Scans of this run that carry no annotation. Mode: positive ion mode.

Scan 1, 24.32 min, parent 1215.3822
m_z 1198.6464 abundance 999 | m_z 1197.8730 abundance 483 | m_z 730.6276 abundance 455 | m_z 880.3250 abundance 406 | m_z 977.7491 abundance 372 | m_z 595.4223 abundance 341 | m_z 927.9473 abundance 247 | m_z 881.6919 abundance 154 | m_z 1095.9012 abundance 142 | m_z 406.2815 abundance 111

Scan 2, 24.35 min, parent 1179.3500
m_z 1130.2196 abundance 999 | m_z 1129.4226 abundance 258 | m_z 908.2054 abundance 36 | m_z 906.4182 abundance 28 | m_z 907.3688 abundance 25 | m_z 1128.0453 abundance 23

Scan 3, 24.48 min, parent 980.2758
m_z 281.0510 abundance 999 | m_z 341.0173 abundance 955 | m_z 221.0842 abundance 894 | m_z 355.0696 abundance 856 | m_z 359.0283 abundance 723 | m_z 149.0447 abundance 719 | m_z 299.0614 abundance 709 | m_z 225.0427 abundance 521 | m_z 415.0367 abundance 447 | m_z 285.0094 abundance 306

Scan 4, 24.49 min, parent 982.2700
m_z 280.9820 abundance 999 | m_z 429.0162 abundance 969 | m_z 430.9907 abundance 686 | m_z 505.0157 abundance 659 | m_z 502.9947 abundance 627 | m_z 430.0028 abundance 590 | m_z 355.0011 abundance 585 | m_z 504.0494 abundance 474 | m_z 340.9506 abundance 463 | m_z 282.0099 abundance 379

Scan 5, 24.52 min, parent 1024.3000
m_z 888.6165 abundance 999 | m_z 1005.5334 abundance 972 | m_z 701.6080 abundance 936 | m_z 753.6445 abundance 767 | m_z 1006.6721 abundance 503 | m_z 834.0226 abundance 487 | m_z 674.3361 abundance 428 | m_z 957.3651 abundance 381 | m_z 664.0989 abundance 373 | m_z 602.6022 abundance 329

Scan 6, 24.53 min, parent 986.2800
m_z 431.0374 abundance 999 | m_z 283.0351 abundance 776 | m_z 432.0630 abundance 735 | m_z 433.0393 abundance 717 | m_z 505.0909 abundance 672 | m_z 507.0608 abundance 647 | m_z 506.0611 abundance 631 | m_z 357.0483 abundance 494 | m_z 281.0119 abundance 471 | m_z 282.0288 abundance 444

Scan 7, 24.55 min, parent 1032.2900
m_z 1013.7574 abundance 999 | m_z 971.8140 abundance 708 | m_z 670.6269 abundance 644 | m_z 640.6638 abundance 495 | m_z 520.3716 abundance 435 | m_z 896.4582 abundance 434 | m_z 999.6518 abundance 429 | m_z 885.7175 abundance 297 | m_z 662.2098 abundance 272 | m_z 618.4678 abundance 251

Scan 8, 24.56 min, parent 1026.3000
m_z 712.5746 abundance 999 | m_z 855.5566 abundance 541 | m_z 996.7546 abundance 502 | m_z 977.2570 abundance 436 | m_z 715.2805 abundance 383 | m_z 1008.8030 abundance 361 | m_z 968.5931 abundance 295 | m_z 236.8001 abundance 280 | m_z 832.7107 abundance 275 | m_z 885.5532 abundance 257

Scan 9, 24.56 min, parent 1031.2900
m_z 1013.8378 abundance 999 | m_z 1012.8347 abundance 808 | m_z 937.6951 abundance 602 | m_z 597.2656 abundance 546 | m_z 408.8679 abundance 445 | m_z 972.7939 abundance 358 | m_z 747.9158 abundance 306 | m_z 971.6053 abundance 293 | m_z 844.7698 abundance 287 | m_z 870.0182 abundance 268

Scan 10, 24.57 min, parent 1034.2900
m_z 1000.8401 abundance 999 | m_z 845.9137 abundance 977 | m_z 1017.0345 abundance 890 | m_z 885.9888 abundance 617 | m_z 975.7324 abundance 558 | m_z 605.5352 abundance 509 | m_z 998.0235 abundance 491 | m_z 1001.8440 abundance 379 | m_z 461.2859 abundance 367 | m_z 947.1093 abundance 357

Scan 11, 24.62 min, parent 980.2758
m_z 281.0511 abundance 999 | m_z 355.0697 abundance 926 | m_z 221.0842 abundance 882 | m_z 341.0175 abundance 880 | m_z 299.0615 abundance 786 | m_z 149.0447 abundance 778 | m_z 359.0284 abundance 672 | m_z 225.0427 abundance 525 | m_z 415.0369 abundance 477 | m_z 285.0098 abundance 292

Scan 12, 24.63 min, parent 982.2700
m_z 429.0108 abundance 999 | m_z 280.9806 abundance 758 | m_z 502.9957 abundance 686 | m_z 505.0176 abundance 546 | m_z 431.0578 abundance 492 | m_z 430.0547 abundance 473 | m_z 282.9889 abundance 367 | m_z 354.9453 abundance 358 | m_z 504.0488 abundance 354 | m_z 340.9638 abundance 280

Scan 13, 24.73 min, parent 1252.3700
m_z 237.0792 abundance 999 | m_z 238.0805 abundance 329 | m_z 239.0761 abundance 320 | m_z 223.0627 abundance 112 | m_z 824.6666 abundance 88 | m_z 585.2189 abundance 73 | m_z 573.1039 abundance 69 | m_z 245.0631 abundance 69 | m_z 834.3983 abundance 59 | m_z 95.0941 abundance 58

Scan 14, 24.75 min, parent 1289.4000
m_z 1270.9641 abundance 999 | m_z 1272.1184 abundance 604 | m_z 1231.5710 abundance 594 | m_z 1238.1039 abundance 583 | m_z 1225.9801 abundance 565 | m_z 895.6832 abundance 456 | m_z 577.5396 abundance 358 | m_z 1229.1078 abundance 345 | m_z 1237.0193 abundance 320 | m_z 1171.0319 abundance 298

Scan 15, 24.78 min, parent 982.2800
m_z 221.0840 abundance 999 | m_z 149.0446 abundance 980 | m_z 281.0510 abundance 855 | m_z 341.0176 abundance 785 | m_z 299.0626 abundance 678 | m_z 355.0688 abundance 671 | m_z 359.0292 abundance 620 | m_z 225.0426 abundance 591 | m_z 343.0158 abundance 403 | m_z 282.0516 abundance 375

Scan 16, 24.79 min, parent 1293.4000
m_z 1081.9047 abundance 999 | m_z 898.7428 abundance 934 | m_z 1184.2213 abundance 736 | m_z 887.6359 abundance 623 | m_z 1172.8384 abundance 623 | m_z 386.2733 abundance 620 | m_z 1070.8435 abundance 561 | m_z 1178.2793 abundance 475 | m_z 631.6602 abundance 441 | m_z 1231.9778 abundance 439

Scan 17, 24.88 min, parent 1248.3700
m_z 1199.1796 abundance 999 | m_z 1198.4907 abundance 220 | m_z 977.0688 abundance 98 | m_z 903.1413 abundance 40 | m_z 1230.8628 abundance 35 | m_z 1185.0880 abundance 24 | m_z 755.1747 abundance 21

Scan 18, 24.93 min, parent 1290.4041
m_z 1272.9641 abundance 999 | m_z 1273.9589 abundance 721 | m_z 1206.9142 abundance 457 | m_z 1282.9019 abundance 428 | m_z 1232.1042 abundance 358 | m_z 1234.6936 abundance 329 | m_z 1227.8778 abundance 262 | m_z 1230.3237 abundance 253 | m_z 1007.5610 abundance 245 | m_z 443.2609 abundance 235

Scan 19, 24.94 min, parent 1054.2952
m_z 355.0697 abundance 999 | m_z 221.0844 abundance 981 | m_z 281.0510 abundance 911 | m_z 149.0448 abundance 831 | m_z 299.0616 abundance 646 | m_z 341.0177 abundance 627 | m_z 225.0427 abundance 547 | m_z 359.0285 abundance 530 | m_z 356.0706 abundance 484 | m_z 285.0098 abundance 351

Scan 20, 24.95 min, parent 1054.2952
m_z 355.0699 abundance 999 | m_z 281.0511 abundance 857 | m_z 221.0844 abundance 829 | m_z 149.0448 abundance 633 | m_z 341.0176 abundance 614 | m_z 299.0617 abundance 596 | m_z 359.0285 abundance 465 | m_z 225.0428 abundance 456 | m_z 285.0096 abundance 378 | m_z 415.0367 abundance 339

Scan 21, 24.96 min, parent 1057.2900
m_z 221.0842 abundance 999 | m_z 149.0447 abundance 940 | m_z 281.0510 abundance 854 | m_z 355.0695 abundance 755 | m_z 225.0427 abundance 648 | m_z 356.0702 abundance 606 | m_z 299.0614 abundance 595 | m_z 341.0174 abundance 460 | m_z 357.0677 abundance 445 | m_z 282.0511 abundance 442

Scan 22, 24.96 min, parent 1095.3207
m_z 1078.1783 abundance 999 | m_z 1078.8937 abundance 478 | m_z 681.5814 abundance 422 | m_z 1079.7118 abundance 417 | m_z 761.4095 abundance 328 | m_z 1062.7600 abundance 296 | m_z 1036.6774 abundance 278 | m_z 1059.9753 abundance 232 | m_z 1006.0449 abundance 223 | m_z 643.6362 abundance 219

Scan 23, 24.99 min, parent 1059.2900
m_z 357.0128 abundance 999 | m_z 356.0071 abundance 679 | m_z 354.9934 abundance 639 | m_z 357.9937 abundance 579 | m_z 431.0033 abundance 466 | m_z 283.0102 abundance 383 | m_z 280.9923 abundance 380 | m_z 432.0162 abundance 361 | m_z 281.9799 abundance 334 | m_z 504.9905 abundance 319

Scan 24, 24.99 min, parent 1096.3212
m_z 1037.9977 abundance 999 | m_z 617.4984 abundance 705 | m_z 787.5250 abundance 657 | m_z 355.0997 abundance 634 | m_z 642.4519 abundance 588 | m_z 648.5860 abundance 567 | m_z 1064.5259 abundance 498 | m_z 630.2054 abundance 414 | m_z 909.5573 abundance 389 | m_z 430.0228 abundance 368

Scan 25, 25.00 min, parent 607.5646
m_z 267.2365 abundance 999 | m_z 607.5707 abundance 973 | m_z 249.2427 abundance 247 | m_z 137.0262 abundance 116 | m_z 151.0717 abundance 93 | m_z 165.0990 abundance 68 | m_z 323.1956 abundance 54 | m_z 551.3898 abundance 50 | m_z 179.0526 abundance 50 | m_z 193.1906 abundance 36

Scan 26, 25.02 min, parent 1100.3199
m_z 226.1874 abundance 999 | m_z 815.6530 abundance 893 | m_z 604.3961 abundance 732 | m_z 670.2999 abundance 646 | m_z 1062.7939 abundance 635 | m_z 1039.9956 abundance 614 | m_z 1076.8099 abundance 572 | m_z 1051.1069 abundance 567 | m_z 985.1313 abundance 548 | m_z 925.7975 abundance 530

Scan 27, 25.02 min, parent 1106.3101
m_z 1046.8624 abundance 999 | m_z 665.4609 abundance 671 | m_z 1074.8933 abundance 582 | m_z 966.8911 abundance 395 | m_z 761.4141 abundance 311 | m_z 1087.8464 abundance 292 | m_z 605.5122 abundance 279 | m_z 1076.8340 abundance 275 | m_z 731.2065 abundance 259 | m_z 1018.2362 abundance 256

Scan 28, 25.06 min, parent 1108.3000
m_z 1074.7189 abundance 999 | m_z 1075.8867 abundance 670 | m_z 1047.6906 abundance 478 | m_z 1090.3575 abundance 406 | m_z 1048.4799 abundance 389 | m_z 1091.4053 abundance 347 | m_z 1065.7128 abundance 202 | m_z 1018.4034 abundance 192 | m_z 1049.7086 abundance 164 | m_z 1077.1284 abundance 162

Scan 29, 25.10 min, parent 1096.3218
m_z 936.8759 abundance 999 | m_z 1008.9130 abundance 682 | m_z 867.4492 abundance 680 | m_z 1064.8136 abundance 625 | m_z 992.4562 abundance 593 | m_z 1079.4855 abundance 575 | m_z 1037.9355 abundance 486 | m_z 1078.7041 abundance 363 | m_z 924.8099 abundance 357 | m_z 1080.6230 abundance 338

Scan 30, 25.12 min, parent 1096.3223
m_z 1078.1326 abundance 999 | m_z 1079.5430 abundance 886 | m_z 964.7784 abundance 725 | m_z 1003.8716 abundance 507 | m_z 1062.0692 abundance 434 | m_z 1008.1024 abundance 327 | m_z 937.9688 abundance 264 | m_z 632.7220 abundance 252 | m_z 927.7264 abundance 234 | m_z 1035.7950 abundance 227

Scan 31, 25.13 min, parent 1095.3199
m_z 813.4933 abundance 999 | m_z 1076.9896 abundance 986 | m_z 1032.7882 abundance 957 | m_z 1034.9152 abundance 930 | m_z 1077.8896 abundance 784 | m_z 1059.6445 abundance 543 | m_z 1074.8358 abundance 499 | m_z 936.6193 abundance 498 | m_z 1022.9948 abundance 459 | m_z 699.6666 abundance 435

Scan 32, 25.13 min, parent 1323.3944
m_z 237.0793 abundance 999 | m_z 238.0796 abundance 203 | m_z 223.0631 abundance 120 | m_z 239.0752 abundance 65 | m_z 311.0994 abundance 62 | m_z 207.0680 abundance 46 | m_z 149.0457 abundance 40 | m_z 833.5566 abundance 33 | m_z 1052.7307 abundance 33 | m_z 93.0303 abundance 32

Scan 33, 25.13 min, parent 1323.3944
m_z 237.0795 abundance 999 | m_z 238.0794 abundance 177 | m_z 223.0641 abundance 106 | m_z 207.0681 abundance 45 | m_z 163.0601 abundance 43 | m_z 311.0943 abundance 35 | m_z 644.2578 abundance 31 | m_z 502.8596 abundance 29 | m_z 274.7047 abundance 28 | m_z 149.0446 abundance 28

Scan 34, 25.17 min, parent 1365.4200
m_z 1346.8160 abundance 999 | m_z 1333.1790 abundance 638 | m_z 1149.1066 abundance 462 | m_z 1348.1060 abundance 427 | m_z 1316.1392 abundance 359 | m_z 1258.2571 abundance 355 | m_z 523.3911 abundance 345 | m_z 1147.7474 abundance 298 | m_z 1318.8627 abundance 296 | m_z 1332.5385 abundance 296

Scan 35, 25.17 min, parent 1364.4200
m_z 1304.7803 abundance 999 | m_z 1345.7963 abundance 959 | m_z 1346.6396 abundance 765 | m_z 365.2353 abundance 684 | m_z 962.9274 abundance 584 | m_z 977.8242 abundance 491 | m_z 1307.0334 abundance 475 | m_z 1276.9415 abundance 438 | m_z 1301.7148 abundance 425 | m_z 1303.1012 abundance 415

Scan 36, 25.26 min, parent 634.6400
m_z 265.2718 abundance 999 | m_z 264.2686 abundance 749 | m_z 266.2753 abundance 274 | m_z 283.2823 abundance 230 | m_z 616.6371 abundance 178 | m_z 282.2791 abundance 173 | m_z 253.2720 abundance 124 | m_z 252.2686 abundance 99 | m_z 368.3887 abundance 95 | m_z 284.2856 abundance 64

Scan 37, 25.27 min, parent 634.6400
m_z 616.6455 abundance 999 | m_z 265.2975 abundance 411 | m_z 264.2999 abundance 335 | m_z 266.2953 abundance 228 | m_z 615.8556 abundance 222 | m_z 604.6454 abundance 135 | m_z 283.3109 abundance 49 | m_z 369.4249 abundance 39 | m_z 282.2780 abundance 38 | m_z 368.4145 abundance 35

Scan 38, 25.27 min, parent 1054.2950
m_z 355.0699 abundance 999 | m_z 281.0512 abundance 845 | m_z 221.0844 abundance 827 | m_z 149.0448 abundance 635 | m_z 299.0618 abundance 601 | m_z 341.0177 abundance 590 | m_z 225.0429 abundance 500 | m_z 359.0287 abundance 475 | m_z 285.0097 abundance 377 | m_z 415.0366 abundance 342

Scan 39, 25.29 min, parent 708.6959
m_z 341.2589 abundance 999 | m_z 650.6356 abundance 553 | m_z 632.6237 abundance 529 | m_z 691.5150 abundance 466 | m_z 690.4546 abundance 423 | m_z 409.2681 abundance 149 | m_z 411.3754 abundance 134 | m_z 648.4528 abundance 121 | m_z 662.3315 abundance 118 | m_z 673.6059 abundance 114

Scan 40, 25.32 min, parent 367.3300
m_z 159.0735 abundance 999 | m_z 145.0157 abundance 922 | m_z 147.0082 abundance 847 | m_z 241.1868 abundance 777 | m_z 133.0261 abundance 634 | m_z 255.1745 abundance 619 | m_z 219.1989 abundance 561 | m_z 173.1585 abundance 450 | m_z 187.1693 abundance 360 | m_z 227.1034 abundance 339

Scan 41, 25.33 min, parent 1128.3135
m_z 355.0697 abundance 999 | m_z 221.0842 abundance 967 | m_z 341.0174 abundance 843 | m_z 281.0510 abundance 835 | m_z 149.0447 abundance 700 | m_z 299.0615 abundance 621 | m_z 359.0285 abundance 611 | m_z 225.0427 abundance 596 | m_z 285.0095 abundance 471 | m_z 415.0367 abundance 327

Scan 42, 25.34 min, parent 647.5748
m_z 359.2602 abundance 999 | m_z 279.1937 abundance 837 | m_z 439.3163 abundance 721 | m_z 629.5240 abundance 632 | m_z 371.2595 abundance 533 | m_z 385.2490 abundance 533 | m_z 367.2816 abundance 480 | m_z 369.3041 abundance 421 | m_z 535.4960 abundance 398 | m_z 453.3300 abundance 391

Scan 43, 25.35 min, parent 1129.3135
m_z 221.0843 abundance 999 | m_z 149.0449 abundance 974 | m_z 355.0703 abundance 732 | m_z 225.0429 abundance 674 | m_z 281.0508 abundance 672 | m_z 341.0177 abundance 633 | m_z 285.0098 abundance 470 | m_z 359.0284 abundance 443 | m_z 299.0612 abundance 421 | m_z 343.0159 abundance 344

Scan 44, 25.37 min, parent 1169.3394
m_z 1079.7761 abundance 999 | m_z 1111.9371 abundance 917 | m_z 1110.0490 abundance 810 | m_z 1095.9329 abundance 652 | m_z 943.8450 abundance 448 | m_z 1052.3406 abundance 308

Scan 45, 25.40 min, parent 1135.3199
m_z 431.0621 abundance 999 | m_z 432.0564 abundance 973 | m_z 357.0457 abundance 966 | m_z 433.0707 abundance 714 | m_z 359.0543 abundance 624 | m_z 358.0891 abundance 619 | m_z 356.0580 abundance 618 | m_z 430.0696 abundance 428 | m_z 355.0228 abundance 376 | m_z 434.0592 abundance 372

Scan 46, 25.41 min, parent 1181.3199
m_z 899.5782 abundance 999 | m_z 1121.7004 abundance 449 | m_z 1162.9052 abundance 441 | m_z 1139.3750 abundance 375 | m_z 1062.8849 abundance 365 | m_z 1122.9694 abundance 310 | m_z 393.2863 abundance 308 | m_z 1096.3413 abundance 271 | m_z 979.9415 abundance 261 | m_z 1127.7660 abundance 253

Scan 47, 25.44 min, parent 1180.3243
m_z 1144.8447 abundance 999 | m_z 1162.7067 abundance 836 | m_z 1120.0841 abundance 459 | m_z 1118.4591 abundance 347 | m_z 1093.6744 abundance 343 | m_z 1090.0756 abundance 303 | m_z 1134.0245 abundance 300 | m_z 1120.7791 abundance 295 | m_z 1075.6896 abundance 273 | m_z 996.7981 abundance 249

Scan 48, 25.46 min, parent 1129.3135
m_z 221.0841 abundance 999 | m_z 355.0697 abundance 850 | m_z 149.0447 abundance 788 | m_z 341.0175 abundance 696 | m_z 225.0426 abundance 659 | m_z 281.0509 abundance 629 | m_z 299.0610 abundance 525 | m_z 359.0276 abundance 448 | m_z 285.0098 abundance 347 | m_z 356.0703 abundance 271

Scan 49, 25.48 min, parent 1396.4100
m_z 1347.2166 abundance 999 | m_z 1346.4757 abundance 272 | m_z 1125.0773 abundance 148 | m_z 1051.2837 abundance 48 | m_z 903.0752 abundance 41 | m_z 829.1776 abundance 28

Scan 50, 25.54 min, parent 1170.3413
m_z 1152.8326 abundance 999 | m_z 926.9716 abundance 691 | m_z 1154.0177 abundance 505 | m_z 1135.0403 abundance 462 | m_z 1147.6561 abundance 362 | m_z 838.8012 abundance 324 | m_z 1141.6354 abundance 317 | m_z 775.5234 abundance 308 | m_z 1114.8712 abundance 211 | m_z 988.9603 abundance 199

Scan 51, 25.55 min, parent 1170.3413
m_z 1152.5153 abundance 999 | m_z 1151.6140 abundance 883 | m_z 1135.7533 abundance 863 | m_z 858.5953 abundance 580 | m_z 1110.2343 abundance 528 | m_z 1113.7202 abundance 468 | m_z 865.9259 abundance 368 | m_z 994.0419 abundance 363 | m_z 838.8458 abundance 360 | m_z 1121.9666 abundance 344

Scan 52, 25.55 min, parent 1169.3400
m_z 1152.0314 abundance 999 | m_z 1150.9515 abundance 910 | m_z 809.6080 abundance 428 | m_z 1136.9420 abundance 346 | m_z 1010.7888 abundance 331 | m_z 1079.6888 abundance 314 | m_z 1132.8846 abundance 294 | m_z 998.3246 abundance 288 | m_z 1109.1401 abundance 282 | m_z 1113.8976 abundance 276

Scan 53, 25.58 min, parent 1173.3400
m_z 1154.7046 abundance 999 | m_z 1112.9493 abundance 670 | m_z 950.8474 abundance 587 | m_z 920.6400 abundance 531 | m_z 841.7285 abundance 467 | m_z 968.7914 abundance 457 | m_z 1039.1536 abundance 403 | m_z 1155.9413 abundance 387 | m_z 953.6108 abundance 358 | m_z 885.2846 abundance 341

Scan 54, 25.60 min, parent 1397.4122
m_z 1349.3990 abundance 999 | m_z 1348.6746 abundance 254 | m_z 1127.3226 abundance 144 | m_z 1126.3724 abundance 82 | m_z 1381.0546 abundance 65 | m_z 831.2400 abundance 44 | m_z 1119.9023 abundance 31 | m_z 1347.3622 abundance 30 | m_z 1335.0110 abundance 26 | m_z 1380.0355 abundance 26

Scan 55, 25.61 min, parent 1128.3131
m_z 355.0696 abundance 999 | m_z 221.0842 abundance 993 | m_z 281.0511 abundance 965 | m_z 341.0175 abundance 925 | m_z 149.0448 abundance 688 | m_z 359.0285 abundance 662 | m_z 299.0612 abundance 633 | m_z 225.0429 abundance 594 | m_z 285.0095 abundance 480 | m_z 239.0949 abundance 359

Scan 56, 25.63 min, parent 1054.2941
m_z 221.0843 abundance 999 | m_z 281.0509 abundance 971 | m_z 355.0699 abundance 919 | m_z 149.0449 abundance 786 | m_z 299.0617 abundance 650 | m_z 225.0428 abundance 531 | m_z 356.0707 abundance 493 | m_z 341.0174 abundance 493 | m_z 285.0100 abundance 445 | m_z 359.0289 abundance 370

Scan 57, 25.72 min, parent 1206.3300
m_z 431.0582 abundance 999 | m_z 430.1738 abundance 857 | m_z 357.0609 abundance 772 | m_z 355.0680 abundance 737 | m_z 429.0904 abundance 722 | m_z 281.0707 abundance 718 | m_z 505.0362 abundance 631 | m_z 356.1744 abundance 581 | m_z 283.0493 abundance 428 | m_z 341.0840 abundance 400

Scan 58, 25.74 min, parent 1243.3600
m_z 931.6138 abundance 999 | m_z 1226.1298 abundance 712 | m_z 728.6440 abundance 623 | m_z 1165.1421 abundance 603 | m_z 1179.1697 abundance 473 | m_z 1050.2056 abundance 459 | m_z 1095.1521 abundance 368 | m_z 1195.8785 abundance 289 | m_z 1024.2008 abundance 286 | m_z 1224.9810 abundance 182

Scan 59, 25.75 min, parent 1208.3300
m_z 430.9957 abundance 999 | m_z 356.9930 abundance 754 | m_z 430.0249 abundance 688 | m_z 432.0893 abundance 652 | m_z 355.0331 abundance 553 | m_z 433.1071 abundance 502 | m_z 340.9574 abundance 502 | m_z 343.0362 abundance 499 | m_z 505.0974 abundance 498 | m_z 429.0728 abundance 455

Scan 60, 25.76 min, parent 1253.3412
m_z 1236.7957 abundance 999 | m_z 1236.1187 abundance 815 | m_z 1065.9592 abundance 675 | m_z 1218.2789 abundance 634 | m_z 1209.8706 abundance 575 | m_z 1212.7175 abundance 437 | m_z 1119.8958 abundance 339 | m_z 1194.0413 abundance 266 | m_z 1069.8347 abundance 261 | m_z 1206.3059 abundance 258

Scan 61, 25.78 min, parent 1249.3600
m_z 1231.8717 abundance 999 | m_z 1148.8229 abundance 469 | m_z 1156.6188 abundance 460 | m_z 1240.5978 abundance 450 | m_z 1070.8689 abundance 374 | m_z 1213.7677 abundance 352 | m_z 901.9464 abundance 311 | m_z 1191.1096 abundance 295 | m_z 1208.9413 abundance 295 | m_z 656.5151 abundance 282

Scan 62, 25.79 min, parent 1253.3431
m_z 1193.5581 abundance 999 | m_z 1235.2871 abundance 594 | m_z 1206.8118 abundance 380 | m_z 1212.6877 abundance 370 | m_z 1190.7572 abundance 316 | m_z 1236.0905 abundance 313 | m_z 470.4385 abundance 285 | m_z 1139.1464 abundance 284 | m_z 1113.0958 abundance 284 | m_z 678.4548 abundance 259

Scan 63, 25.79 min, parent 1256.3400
m_z 1239.1875 abundance 999 | m_z 1196.6453 abundance 802 | m_z 921.8035 abundance 705 | m_z 1221.0515 abundance 687 | m_z 937.7456 abundance 624 | m_z 1036.7893 abundance 505 | m_z 1080.9939 abundance 461 | m_z 1195.5409 abundance 296 | m_z 1126.1324 abundance 273 | m_z 1098.2156 abundance 264

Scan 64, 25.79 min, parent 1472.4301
m_z 1423.3202 abundance 999 | m_z 1422.3202 abundance 372 | m_z 1454.5482 abundance 130 | m_z 1421.0205 abundance 94 | m_z 1126.3217 abundance 93 | m_z 1201.2886 abundance 82 | m_z 1406.9003 abundance 82 | m_z 1430.4867 abundance 75 | m_z 1216.6769 abundance 64 | m_z 1200.4346 abundance 57

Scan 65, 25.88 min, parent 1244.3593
m_z 1225.7882 abundance 999 | m_z 1227.1438 abundance 740 | m_z 1212.0854 abundance 405 | m_z 1183.9879 abundance 376 | m_z 1213.8890 abundance 354 | m_z 1189.0856 abundance 288 | m_z 923.7095 abundance 246 | m_z 1027.8616 abundance 222 | m_z 895.7255 abundance 216 | m_z 856.7453 abundance 188

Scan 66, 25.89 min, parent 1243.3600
m_z 1224.9576 abundance 999 | m_z 1225.9049 abundance 483 | m_z 1110.7443 abundance 151 | m_z 1200.0016 abundance 134 | m_z 756.2083 abundance 69 | m_z 1212.7893 abundance 66 | m_z 1067.1422 abundance 62 | m_z 1182.9891 abundance 60 | m_z 1139.0392 abundance 59 | m_z 1196.2076 abundance 58

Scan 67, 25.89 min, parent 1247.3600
m_z 1204.1133 abundance 999 | m_z 1228.8099 abundance 725 | m_z 1114.7107 abundance 689 | m_z 1159.0330 abundance 623 | m_z 1229.7144 abundance 584 | m_z 371.2618 abundance 582 | m_z 1211.1718 abundance 408 | m_z 1223.9552 abundance 360 | m_z 1208.2887 abundance 346 | m_z 1009.2145 abundance 316

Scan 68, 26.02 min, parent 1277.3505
m_z 281.0509 abundance 999 | m_z 221.0842 abundance 954 | m_z 149.0448 abundance 868 | m_z 225.0425 abundance 730 | m_z 299.0619 abundance 645 | m_z 355.0703 abundance 630 | m_z 341.0178 abundance 580 | m_z 359.0290 abundance 567 | m_z 285.0088 abundance 409 | m_z 282.0511 abundance 332

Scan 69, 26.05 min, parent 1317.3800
m_z 1299.0619 abundance 999 | m_z 1300.0035 abundance 669 | m_z 1275.3802 abundance 597 | m_z 1236.1101 abundance 588 | m_z 1267.8827 abundance 500 | m_z 982.3509 abundance 453 | m_z 1070.9962 abundance 440 | m_z 867.8914 abundance 410 | m_z 1280.9993 abundance 368 | m_z 1227.6995 abundance 363

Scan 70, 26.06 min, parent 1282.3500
m_z 430.0792 abundance 999 | m_z 431.0944 abundance 894 | m_z 432.1144 abundance 835 | m_z 505.1028 abundance 809 | m_z 429.0108 abundance 799 | m_z 357.0339 abundance 794 | m_z 506.0453 abundance 790 | m_z 356.0205 abundance 726 | m_z 355.0051 abundance 678 | m_z 358.0011 abundance 662

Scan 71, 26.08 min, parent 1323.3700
m_z 1305.0944 abundance 999 | m_z 1010.7050 abundance 485 | m_z 1274.2870 abundance 391 | m_z 1263.2334 abundance 348 | m_z 706.5159 abundance 322 | m_z 1306.0771 abundance 284 | m_z 585.1945 abundance 262 | m_z 1268.4302 abundance 244 | m_z 888.5789 abundance 221 | m_z 886.6170 abundance 206

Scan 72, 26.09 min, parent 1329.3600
m_z 1120.1481 abundance 999 | m_z 956.0274 abundance 899 | m_z 1102.9845 abundance 776 | m_z 1268.6422 abundance 707 | m_z 1252.8082 abundance 656 | m_z 1284.9132 abundance 640 | m_z 1180.1313 abundance 561 | m_z 979.3960 abundance 410 | m_z 317.2331 abundance 378 | m_z 1242.0408 abundance 358

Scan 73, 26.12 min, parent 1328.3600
m_z 1265.6268 abundance 999 | m_z 1268.9607 abundance 814 | m_z 1311.1116 abundance 676 | m_z 1032.0122 abundance 442 | m_z 1197.0571 abundance 420 | m_z 1309.9364 abundance 372 | m_z 1226.0874 abundance 351 | m_z 979.1757 abundance 330 | m_z 992.1576 abundance 327 | m_z 1023.6798 abundance 318

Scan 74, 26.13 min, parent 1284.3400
m_z 357.0411 abundance 999 | m_z 354.9753 abundance 707 | m_z 431.0185 abundance 564 | m_z 433.0351 abundance 527 | m_z 432.0774 abundance 512 | m_z 358.0805 abundance 463 | m_z 508.0755 abundance 362 | m_z 507.1274 abundance 344 | m_z 355.9288 abundance 274 | m_z 435.1345 abundance 262

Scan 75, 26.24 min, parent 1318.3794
m_z 1263.1676 abundance 999 | m_z 1204.2095 abundance 927 | m_z 1255.5400 abundance 869 | m_z 1301.0574 abundance 814 | m_z 1040.8783 abundance 779 | m_z 1262.2095 abundance 609 | m_z 1259.4163 abundance 559 | m_z 1258.2128 abundance 470 | m_z 1218.1887 abundance 371 | m_z 504.3335 abundance 367

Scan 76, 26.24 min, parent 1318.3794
m_z 1300.3596 abundance 999 | m_z 1301.1802 abundance 480 | m_z 1272.2167 abundance 333 | m_z 1258.8108 abundance 314 | m_z 1077.1388 abundance 278 | m_z 1273.9950 abundance 262 | m_z 1216.3445 abundance 242 | m_z 969.4649 abundance 224 | m_z 1195.2346 abundance 221 | m_z 1264.1396 abundance 209

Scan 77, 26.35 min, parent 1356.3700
m_z 149.0448 abundance 999 | m_z 221.0852 abundance 793 | m_z 225.0424 abundance 688 | m_z 245.2702 abundance 450 | m_z 1039.0898 abundance 443 | m_z 1169.0773 abundance 440 | m_z 1055.3147 abundance 409 | m_z 355.0647 abundance 385 | m_z 864.1216 abundance 379 | m_z 813.1569 abundance 376

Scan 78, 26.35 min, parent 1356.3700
m_z 431.0546 abundance 999 | m_z 355.0909 abundance 967 | m_z 357.0302 abundance 964 | m_z 430.1745 abundance 952 | m_z 429.1430 abundance 772 | m_z 432.1374 abundance 653 | m_z 356.1221 abundance 588 | m_z 358.2273 abundance 577 | m_z 505.1384 abundance 498 | m_z 342.1471 abundance 488

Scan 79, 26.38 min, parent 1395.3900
m_z 1377.7778 abundance 999 | m_z 1377.0178 abundance 378 | m_z 1143.5769 abundance 353 | m_z 1339.7776 abundance 330 | m_z 1340.6202 abundance 314 | m_z 1354.9218 abundance 156

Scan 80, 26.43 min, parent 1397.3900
m_z 1159.6917 abundance 999 | m_z 1144.8881 abundance 779 | m_z 1380.0492 abundance 637 | m_z 1361.7191 abundance 571 | m_z 1252.2023 abundance 550 | m_z 1379.0433 abundance 510 | m_z 1362.9729 abundance 415 | m_z 1380.8375 abundance 326 | m_z 1311.8976 abundance 274 | m_z 1129.8175 abundance 254

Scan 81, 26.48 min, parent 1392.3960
m_z 1375.1727 abundance 999 | m_z 1334.2377 abundance 930 | m_z 1325.8538 abundance 747 | m_z 1376.1073 abundance 686 | m_z 975.8843 abundance 622 | m_z 1070.7980 abundance 592 | m_z 1203.7805 abundance 440 | m_z 1221.0914 abundance 438 | m_z 1357.7753 abundance 423 | m_z 1373.6051 abundance 417

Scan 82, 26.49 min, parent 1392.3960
m_z 1373.9884 abundance 999 | m_z 1028.1240 abundance 383 | m_z 1112.3153 abundance 352 | m_z 1354.7333 abundance 275 | m_z 1329.2216 abundance 229 | m_z 1224.9393 abundance 187 | m_z 743.6361 abundance 173 | m_z 936.5563 abundance 170 | m_z 718.2968 abundance 154 | m_z 1290.0524 abundance 152

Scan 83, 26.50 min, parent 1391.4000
m_z 1373.1324 abundance 999 | m_z 1373.9176 abundance 148 | m_z 1327.6595 abundance 129 | m_z 1306.7222 abundance 119 | m_z 1358.1792 abundance 117 | m_z 753.6980 abundance 115 | m_z 972.0762 abundance 114 | m_z 1339.8613 abundance 108 | m_z 874.9543 abundance 99 | m_z 1176.1924 abundance 86

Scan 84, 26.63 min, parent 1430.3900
m_z 149.0445 abundance 999 | m_z 225.0411 abundance 766 | m_z 221.0836 abundance 721 | m_z 343.0102 abundance 608 | m_z 299.0633 abundance 557 | m_z 281.0508 abundance 505 | m_z 282.0506 abundance 473 | m_z 341.0159 abundance 454 | m_z 845.0811 abundance 396 | m_z 285.0151 abundance 382

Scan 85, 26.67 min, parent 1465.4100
m_z 1293.3466 abundance 999 | m_z 1407.6128 abundance 440 | m_z 1403.7598 abundance 351 | m_z 1448.1378 abundance 298 | m_z 1405.9879 abundance 203 | m_z 1447.0731 abundance 193 | m_z 1376.1125 abundance 174 | m_z 1412.9290 abundance 102

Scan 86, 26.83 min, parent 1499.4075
m_z 429.0381 abundance 999 | m_z 354.9777 abundance 980 | m_z 429.9718 abundance 561 | m_z 503.0548 abundance 544 | m_z 324.9068 abundance 468 | m_z 415.9869 abundance 365 | m_z 340.9714 abundance 311 | m_z 414.9851 abundance 185 | m_z 578.0228 abundance 181 | m_z 503.9240 abundance 179

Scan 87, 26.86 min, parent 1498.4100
m_z 429.0079 abundance 999 | m_z 340.9948 abundance 719 | m_z 355.0504 abundance 519 | m_z 503.0193 abundance 279 | m_z 1464.7279 abundance 225 | m_z 1021.2528 abundance 109 | m_z 1242.4497 abundance 96 | m_z 327.2018 abundance 76 | m_z 399.0531 abundance 72 | m_z 368.9798 abundance 65

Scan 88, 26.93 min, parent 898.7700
m_z 881.6552 abundance 999 | m_z 601.4365 abundance 230 | m_z 603.4411 abundance 200 | m_z 599.4293 abundance 184 | m_z 602.4385 abundance 183 | m_z 600.4424 abundance 159 | m_z 598.4341 abundance 136 | m_z 880.6661 abundance 133 | m_z 863.6176 abundance 80 | m_z 597.3710 abundance 46

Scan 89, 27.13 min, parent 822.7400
m_z 549.4081 abundance 999 | m_z 524.4104 abundance 831 | m_z 548.4317 abundance 815 | m_z 577.4353 abundance 764 | m_z 523.4000 abundance 731 | m_z 525.4016 abundance 718 | m_z 576.4503 abundance 547 | m_z 551.4012 abundance 510 | m_z 522.3967 abundance 442 | m_z 550.4097 abundance 393

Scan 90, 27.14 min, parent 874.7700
m_z 857.6486 abundance 999 | m_z 575.4247 abundance 658 | m_z 603.4416 abundance 545 | m_z 574.4274 abundance 526 | m_z 602.4797 abundance 518 | m_z 576.4360 abundance 500 | m_z 577.4194 abundance 498 | m_z 601.4191 abundance 192 | m_z 573.4056 abundance 160 | m_z 856.7903 abundance 132

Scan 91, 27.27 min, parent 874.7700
m_z 857.6104 abundance 999 | m_z 577.4490 abundance 306 | m_z 601.4414 abundance 284 | m_z 576.4557 abundance 275 | m_z 600.4705 abundance 245 | m_z 575.4695 abundance 197 | m_z 839.6024 abundance 100 | m_z 574.4332 abundance 91 | m_z 579.4469 abundance 85 | m_z 578.4471 abundance 69

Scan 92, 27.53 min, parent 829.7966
m_z 570.5471 abundance 999 | m_z 523.4716 abundance 449 | m_z 225.2211 abundance 103 | m_z 272.2964 abundance 69 | m_z 95.0852 abundance 67 | m_z 109.1010 abundance 46 | m_z 299.2578 abundance 28 | m_z 123.1166 abundance 27 | m_z 121.1012 abundance 23 | m_z 135.1168 abundance 22

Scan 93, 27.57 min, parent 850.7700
m_z 550.4824 abundance 999 | m_z 551.4436 abundance 981 | m_z 577.4771 abundance 845 | m_z 576.4806 abundance 604 | m_z 579.4807 abundance 508 | m_z 578.5030 abundance 426 | m_z 833.6405 abundance 337 | m_z 549.5046 abundance 333 | m_z 605.5025 abundance 220 | m_z 575.4623 abundance 167

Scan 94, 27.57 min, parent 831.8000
m_z 572.5537 abundance 999 | m_z 571.5506 abundance 783 | m_z 524.4756 abundance 390 | m_z 525.4782 abundance 374 | m_z 570.5465 abundance 210 | m_z 523.4719 abundance 104 | m_z 575.5051 abundance 56 | m_z 226.2245 abundance 49 | m_z 225.2217 abundance 48 | m_z 95.0854 abundance 44

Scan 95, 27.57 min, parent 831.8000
m_z 572.5524 abundance 999 | m_z 571.5881 abundance 859 | m_z 524.4887 abundance 356 | m_z 525.4796 abundance 348 | m_z 570.6229 abundance 252 | m_z 575.4940 abundance 128 | m_z 523.4930 abundance 114 | m_z 814.7683 abundance 80 | m_z 549.4412 abundance 69 | m_z 577.5299 abundance 55

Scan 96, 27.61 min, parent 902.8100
m_z 602.4748 abundance 999 | m_z 603.4267 abundance 834 | m_z 885.6636 abundance 557 | m_z 604.4178 abundance 414 | m_z 601.4839 abundance 360 | m_z 605.4257 abundance 275 | m_z 884.6943 abundance 274 | m_z 867.6655 abundance 75 | m_z 866.6322 abundance 26

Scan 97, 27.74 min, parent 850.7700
m_z 577.4413 abundance 999 | m_z 576.4556 abundance 809 | m_z 553.4354 abundance 655 | m_z 552.4434 abundance 610 | m_z 551.4596 abundance 464 | m_z 550.4487 abundance 254 | m_z 575.4388 abundance 228 | m_z 579.4238 abundance 213 | m_z 578.4332 abundance 190 | m_z 833.6116 abundance 136

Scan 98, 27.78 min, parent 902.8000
m_z 885.7402 abundance 999 | m_z 603.4987 abundance 673 | m_z 602.5192 abundance 571 | m_z 604.5110 abundance 371 | m_z 605.5285 abundance 362 | m_z 601.5237 abundance 284 | m_z 867.7099 abundance 139 | m_z 884.7563 abundance 124 | m_z 600.5163 abundance 116 | m_z 629.5209 abundance 96

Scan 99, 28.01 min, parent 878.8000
m_z 578.4639 abundance 999 | m_z 579.4284 abundance 948 | m_z 605.4442 abundance 563 | m_z 604.4653 abundance 488 | m_z 577.5040 abundance 326 | m_z 861.6777 abundance 186 | m_z 603.5018 abundance 146 | m_z 860.7563 abundance 25

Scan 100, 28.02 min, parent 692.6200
m_z 370.3215 abundance 999 | m_z 371.4310 abundance 438 | m_z 675.5782 abundance 347 | m_z 369.3970 abundance 205 | m_z 461.3744 abundance 102 | m_z 674.6467 abundance 76 | m_z 672.5457 abundance 56 | m_z 246.2724 abundance 47 | m_z 551.7167 abundance 45 | m_z 385.4199 abundance 36

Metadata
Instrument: LTQ Velos ETD
Study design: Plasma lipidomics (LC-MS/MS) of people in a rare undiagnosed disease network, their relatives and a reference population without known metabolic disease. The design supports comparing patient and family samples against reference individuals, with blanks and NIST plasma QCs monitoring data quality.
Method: LC-MS/MS lipidomics positive mode
Run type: pooled QC
Data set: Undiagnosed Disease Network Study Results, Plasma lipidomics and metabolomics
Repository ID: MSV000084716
